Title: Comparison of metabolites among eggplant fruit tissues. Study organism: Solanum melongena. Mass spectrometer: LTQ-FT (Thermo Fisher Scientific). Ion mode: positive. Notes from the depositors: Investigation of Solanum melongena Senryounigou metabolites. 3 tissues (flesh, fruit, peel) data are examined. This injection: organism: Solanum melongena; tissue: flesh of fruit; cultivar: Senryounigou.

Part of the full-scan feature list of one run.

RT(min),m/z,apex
2.14,294.267,2.7e2
2.14,378.007,2.6e2
2.19,608.775,4.6e2
2.19,304.627,3.8e2
2.25,1494.471,5.9e2
2.30,436.343,1.2e3
2.30,249.206,1.1e3
2.30,1141.659,5.1e2
2.30,378.010,3.5e2
2.35,391.274,6.4e2
2.35,266.228,3.2e2
2.35,380.012,3.1e2
2.40,1123.705,5.8e2
2.40,570.826,5.6e2
2.45,810.787,3.5e2
2.45,436.350,3.5e2
2.50,266.233,1.3e3
2.50,551.370,4.3e2
2.50,377.022,2.9e2
2.50,1139.699,2.4e2
2.55,198.187,4.1e2
2.55,1103.621,3.3e2
2.60,391.264,3.9e2
2.66,540.613,1.6e3
2.66,376.019,1.0e3
2.66,379.046,3.6e2
2.66,810.504,3.0e2
2.71,1119.603,4.5e2
2.71,641.272,4.4e2
2.71,1103.754,4.1e2
2.71,1102.825,3.7e2
2.71,249.202,3.5e2
2.71,551.876,3.4e2
2.71,625.292,3.2e2
2.71,550.828,2.8e2
2.76,376.032,8.7e2
2.76,391.291,6.7e2
2.76,607.265,5.5e2
2.76,559.353,5.2e2
2.76,405.454,4.9e2
2.76,1147.662,3.6e2
2.81,811.378,6.5e2
2.81,392.287,6.1e2
2.81,1118.891,3.4e2
2.81,469.343,3.1e2
2.81,236.179,1.9e2
2.91,117.589,2.8e2
2.91,324.211,2.3e2
2.97,324.207,9.2e2
2.97,304.641,9.0e2
2.97,1103.790,4.2e2
3.02,551.833,5.1e2
3.02,189.015,3.9e2
3.02,1123.727,3.9e2
3.02,405.439,3.4e2
3.07,541.281,7.4e2
3.07,235.173,6.8e2
3.07,309.998,5.5e2
3.07,612.209,4.6e2
3.07,1147.851,4.3e2
3.07,376.057,2.8e2
3.12,266.233,6.2e2
3.12,551.341,3.7e2
3.12,1101.861,3.6e2
3.12,607.280,2.2e2
3.17,610.213,4.1e2
3.17,235.189,2.9e2
3.22,540.947,1.2e3
3.22,1124.706,4.8e2
3.22,608.775,4.5e2
3.22,559.342,4.2e2
3.22,405.210,3.1e2
3.22,625.303,3.1e2
3.27,812.420,7.1e2
3.27,391.274,5.5e2
3.27,818.414,5.0e2
3.27,1146.667,4.8e2
3.27,1147.720,4.7e2
3.33,469.354,1.6e3
3.33,376.019,8.5e2
3.33,611.288,8.3e2
3.33,811.393,4.7e2
3.33,380.017,2.9e2
3.38,570.326,3.6e2
3.38,279.159,2.6e2
3.43,249.207,7.6e2
3.43,380.023,5.5e2
3.43,304.648,4.2e2
3.43,811.946,3.9e2
3.43,436.350,2.6e2
3.48,436.343,1.3e3
3.48,266.225,2.6e2
3.53,608.272,7.7e2
3.53,1123.596,3.1e2
3.53,203.094,3.1e2
3.53,609.349,2.9e2
3.53,249.202,2.7e2
3.53,559.844,2.4e2
3.53,625.458,2.0e2
3.58,378.016,1.0e3
